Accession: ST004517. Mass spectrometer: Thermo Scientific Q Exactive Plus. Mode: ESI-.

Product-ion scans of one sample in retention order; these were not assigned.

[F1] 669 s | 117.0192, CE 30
strong (>30%): 53.2804 62.1562 69.0506 69.0544 93.7175 97.4396

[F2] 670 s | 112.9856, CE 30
strong (>30%): 67.7857 97.4371
medium (5-30%): 67.7817 69.7037 75.0137 78.4976 84.9501 97.4441 100.2305

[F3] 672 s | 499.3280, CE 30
strong (>30%): 499.3302
medium (5-30%): 79.8808 96.9600 193.1296 408.0754 482.1726

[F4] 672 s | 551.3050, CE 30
strong (>30%): 551.3049
weak (<5%): 61.9883 84.0089 96.9599 394.8348 463.2156 479.2068 504.2481

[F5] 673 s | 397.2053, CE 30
strong (>30%): 96.9600 397.2071
weak (<5%): 68.1680 97.4391

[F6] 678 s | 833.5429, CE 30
strong (>30%): 405.2655 833.5416
medium (5-30%): 67.0030 75.0897 160.0145 203.8389 393.1064 406.2664 549.6287 771.8928 775.2512

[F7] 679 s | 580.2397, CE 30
strong (>30%): 59.0138 61.9883
medium (5-30%): 517.2450
weak (<5%): 355.1869 457.2208 464.5564

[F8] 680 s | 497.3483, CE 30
strong (>30%): 89.0242 497.3441
medium (5-30%): 57.7651 62.9064 65.1317 99.1502 114.7046

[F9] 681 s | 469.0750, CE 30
strong (>30%): 121.0293 313.0716 401.0872
medium (5-30%): 61.9884 96.9599 225.0560 357.0621 379.0430 402.0901 469.0774
weak (<5%): 122.0332 181.0657 313.1083 314.0766 401.0318 401.1423 423.2734

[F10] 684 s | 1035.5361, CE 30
strong (>30%): 517.2441
medium (5-30%): 355.1908 457.2222 473.2563 518.2458
weak (<5%): 177.0555 413.2354 475.2347

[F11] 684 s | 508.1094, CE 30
strong (>30%): 61.9883

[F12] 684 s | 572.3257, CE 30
strong (>30%): 572.3264
medium (5-30%): 124.0071 152.0024
weak (<5%): 79.9572 131.9197 139.0330 357.1196

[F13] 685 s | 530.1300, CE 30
strong (>30%): 84.0090
medium (5-30%): 61.9882 67.9598 67.9640 96.9600 262.9605 445.2616 521.1658

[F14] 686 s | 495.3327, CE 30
strong (>30%): 71.9264 72.0567 128.9406 151.8801 154.9612 374.0735 495.3359

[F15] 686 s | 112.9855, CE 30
strong (>30%): 67.9905 97.4384
medium (5-30%): 101.6018 101.9836

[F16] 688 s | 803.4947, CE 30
strong (>30%): 803.4940
medium (5-30%): 67.8808 134.9430 600.9381 771.3793
weak (<5%): 75.0669 97.1084

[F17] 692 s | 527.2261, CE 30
strong (>30%): 459.2386 527.2233
medium (5-30%): 51.0286 401.1965 460.2426
weak (<5%): 59.0137 61.9882 96.9597 155.0705 243.1024

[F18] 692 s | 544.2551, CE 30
strong (>30%): 459.2384
medium (5-30%): 61.9883 84.0091 401.1961 460.2437
weak (<5%): 51.0264 51.0286 223.1039 243.1027 459.3050 537.6066

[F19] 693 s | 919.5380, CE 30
strong (>30%): 459.2386
medium (5-30%): 401.1949 460.2428
weak (<5%): 243.1036

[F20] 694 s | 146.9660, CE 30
strong (>30%): 61.9883
medium (5-30%): 87.9251 102.9487
weak (<5%): 90.9333 123.9462

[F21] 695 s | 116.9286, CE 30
strong (>30%): 53.0582 62.0187 81.9195 109.8801

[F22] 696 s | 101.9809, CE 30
strong (>30%): 51.6225 63.0147 67.8477 67.8504 67.8559 79.2889 84.2244

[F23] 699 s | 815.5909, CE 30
strong (>30%): 407.2797
medium (5-30%): 408.2833
weak (<5%): 815.5905

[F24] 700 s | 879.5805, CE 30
strong (>30%): 471.2416
medium (5-30%): 96.9601 331.7498 389.3831 435.4416 472.2480 530.9534 772.5808
weak (<5%): 119.8846 124.1407

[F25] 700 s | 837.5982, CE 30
strong (>30%): 407.2806 837.5991
medium (5-30%): 146.0544 279.7120 411.0647 554.0665

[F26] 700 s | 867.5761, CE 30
strong (>30%): 459.2385
medium (5-30%): 460.2417
weak (<5%): 459.3042 772.6835

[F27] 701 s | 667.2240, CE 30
strong (>30%): 68.3644 86.5192 97.4404 178.3369
medium (5-30%): 61.9683 71.9720 149.3123

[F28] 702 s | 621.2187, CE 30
strong (>30%): 121.0293 553.3238 621.2109
medium (5-30%): 78.9591 181.0656 225.0558 354.6943 375.0037 581.9220 586.1037
weak (<5%): 87.0196

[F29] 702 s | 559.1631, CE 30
strong (>30%): 116.9285 515.1738 559.1635
medium (5-30%): 67.9386 103.9200 485.1627 516.1769 529.1516 541.1530
weak (<5%): 79.9572 96.0237 99.9256 115.9206 140.0404 278.1154 297.8614 388.1347 389.1428

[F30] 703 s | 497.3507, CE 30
strong (>30%): 96.9600 451.3053 459.2372 497.3568
medium (5-30%): 194.9946 229.7969 256.0946 272.9883

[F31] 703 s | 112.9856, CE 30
strong (>30%): 67.9050
medium (5-30%): 66.9263 67.9012 78.9125 80.0312 87.1246

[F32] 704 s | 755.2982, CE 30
strong (>30%): 121.0295 145.0479 291.9892

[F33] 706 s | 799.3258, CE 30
strong (>30%): 70.9580 101.0557 121.0293 188.7823 292.0935 308.3313 313.1983 315.0686 393.2653 405.2637 427.9139 624.6564 637.8080 772.6178
medium (5-30%): 82.0738 145.8951

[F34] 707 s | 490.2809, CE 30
strong (>30%): 61.9883 84.0089
weak (<5%): 405.2629

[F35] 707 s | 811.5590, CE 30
strong (>30%): 405.2639
medium (5-30%): 406.2672

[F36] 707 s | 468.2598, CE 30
strong (>30%): 61.9883

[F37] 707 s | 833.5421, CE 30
strong (>30%): 405.2640 833.5415
medium (5-30%): 68.0535 406.2673 427.2105
weak (<5%): 96.9599 289.2185 343.2665 379.2850 425.2323 428.2191 445.2567

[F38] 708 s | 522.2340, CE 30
strong (>30%): 61.9883 459.2385
medium (5-30%): 96.9597 148.0534 163.0762 405.2629 460.2404
weak (<5%): 112.8951 145.8918 244.0872 295.2689 435.9762 481.4589

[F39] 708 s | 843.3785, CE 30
strong (>30%): 95.9105 101.1040 137.8261 192.1411 405.2641

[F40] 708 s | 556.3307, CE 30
strong (>30%): 556.3312
weak (<5%): 61.9287 61.9881 79.9572 139.0837 158.1811 223.1478 346.9107 524.9248

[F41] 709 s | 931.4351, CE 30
strong (>30%): 79.9765 225.9763 422.7285 708.3113

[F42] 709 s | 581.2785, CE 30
strong (>30%): 581.2780
medium (5-30%): 58.0525 96.9597 186.8306 304.0483
weak (<5%): 61.9882

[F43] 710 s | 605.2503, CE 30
strong (>30%): 301.0716 313.0717 605.2493
medium (5-30%): 163.0040 242.0595 286.0485
weak (<5%): 124.0761 125.0239 129.1318 134.0369 151.0026 164.0114 196.0016 257.0814 298.0470 301.0987 302.0751 314.0751

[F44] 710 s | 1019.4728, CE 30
strong (>30%): 95.9462 97.0555 121.0295 184.8302 267.2911 298.1876 316.6977 652.1864 944.4827

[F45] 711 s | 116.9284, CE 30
strong (>30%): 67.9614 97.4411
medium (5-30%): 54.1752 54.6983 55.7172 64.5955 66.8438

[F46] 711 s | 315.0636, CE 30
strong (>30%): 151.0363 175.0198 195.0260 215.0327 235.0388 255.0447 275.0509
medium (5-30%): 131.0297 147.0249 167.0305 171.0425 216.0347 315.0632
weak (<5%): 136.0484 155.0126 226.1725 295.0578 296.7447

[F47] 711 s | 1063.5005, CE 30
strong (>30%): 97.4389 772.5493
medium (5-30%): 86.4891 113.5923 212.0137 389.4915 773.1842

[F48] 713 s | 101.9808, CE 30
strong (>30%): 57.5178 68.1385 68.1424 97.4420
medium (5-30%): 71.8436 73.5611 83.9977 85.8270

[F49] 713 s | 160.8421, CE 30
strong (>30%): 160.8418
medium (5-30%): 73.0292
weak (<5%): 64.0698 69.0345

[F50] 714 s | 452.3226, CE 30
strong (>30%): 406.2675 407.2781
medium (5-30%): 362.2938 405.2633 425.2888 452.3214
weak (<5%): 91.0034 385.7751

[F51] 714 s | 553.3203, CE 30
strong (>30%): 553.3207
medium (5-30%): 61.4828
weak (<5%): 61.4793 68.1738 79.9573 96.9597

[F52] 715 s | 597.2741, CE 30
strong (>30%): 96.9600 597.2737
medium (5-30%): 67.7954 97.4411
weak (<5%): 51.5566 66.3630 66.3668 78.6569 155.0812 332.6066

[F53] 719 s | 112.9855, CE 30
strong (>30%): 68.2025 68.2065 97.4407
medium (5-30%): 50.9395 50.9478 56.3800 77.4412

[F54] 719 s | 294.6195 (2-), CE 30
strong (>30%): 294.6192
medium (5-30%): 79.9573 149.0610 229.0169 360.2210 361.2249
weak (<5%): 96.9598 104.3416 105.7097 107.1299 118.9462 135.1496 141.5631 165.0555 318.1750 354.8549 359.0285 502.2944

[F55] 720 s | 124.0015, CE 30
strong (>30%): 68.7762 70.0184 75.7445 80.2617 97.4382

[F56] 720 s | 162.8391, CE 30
strong (>30%): 162.8389
medium (5-30%): 68.0228
weak (<5%): 61.9884 80.0755

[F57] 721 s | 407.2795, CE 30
strong (>30%): 407.2794
weak (<5%): 389.2694

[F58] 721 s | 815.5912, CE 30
strong (>30%): 407.2794 425.2904
medium (5-30%): 408.2823 426.2930 815.5900
weak (<5%): 405.2646

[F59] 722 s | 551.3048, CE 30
strong (>30%): 551.3055
medium (5-30%): 96.9600
weak (<5%): 65.0748 67.9323 67.9364 72.0695 79.9574 157.9695 171.9855 181.9006 219.2434 280.7758 287.3458 459.1798 500.9735

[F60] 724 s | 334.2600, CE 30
strong (>30%): 67.8943
medium (5-30%): 71.0839 82.1132 173.1332 193.1654 254.0401

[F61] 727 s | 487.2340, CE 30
strong (>30%): 67.9137 487.2281
medium (5-30%): 66.9445 112.0414 210.0298

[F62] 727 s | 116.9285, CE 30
strong (>30%): 51.9858 52.2102 54.9194 70.3246 82.4437

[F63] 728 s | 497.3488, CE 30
strong (>30%): 96.9600
medium (5-30%): 61.9882 377.8691 461.9917
weak (<5%): 87.0545 116.8758 471.8272

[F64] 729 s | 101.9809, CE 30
strong (>30%): 58.1093 63.9594 76.6447 99.8433

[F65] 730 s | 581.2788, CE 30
strong (>30%): 96.9599 581.2781
weak (<5%): 537.2476

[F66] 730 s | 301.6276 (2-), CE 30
strong (>30%): 79.9573 301.6269 360.2216
weak (<5%): 80.9650 89.4906 94.8256 96.9599 119.2486 163.0760 165.5450 176.5601 212.7379 285.6248 361.2245 374.2367 402.1763 425.0053 523.2954

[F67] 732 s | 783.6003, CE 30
strong (>30%): 391.2846
medium (5-30%): 68.0100 392.2885 407.2780 772.7288
weak (<5%): 214.9501 305.2291 379.1596 386.1668 456.8699

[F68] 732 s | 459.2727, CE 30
strong (>30%): 391.2854 459.2766
medium (5-30%): 51.0322 121.0292 241.0983 264.0377 392.2858

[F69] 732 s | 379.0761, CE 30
strong (>30%): 199.0197 219.0261 239.0323 259.0382 279.0445 299.0511 319.0571 379.0756
medium (5-30%): 171.0249 175.0359 179.0314 191.0316 195.0427 339.0634 359.0698
weak (<5%): 215.0490 220.0296 260.0426

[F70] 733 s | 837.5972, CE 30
strong (>30%): 407.2795 837.5970
medium (5-30%): 93.0646 408.2831 429.2614
weak (<5%): 343.2658 363.2901 409.2362 411.2497

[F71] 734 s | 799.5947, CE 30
strong (>30%): 407.2796
medium (5-30%): 67.8857 408.2833

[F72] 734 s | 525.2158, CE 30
strong (>30%): 116.9283
medium (5-30%): 79.9574 96.9602 117.0190 407.2798 408.2822

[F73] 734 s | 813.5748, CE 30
strong (>30%): 405.2640
medium (5-30%): 406.2674 407.2797 813.5748
weak (<5%): 361.2743 408.2832

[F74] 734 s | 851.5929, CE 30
strong (>30%): 407.2808 443.2554
medium (5-30%): 62.9308 76.1020 188.8371 219.1392 219.1647 222.8722 443.2002 444.2595 762.2789 772.0198 791.7395
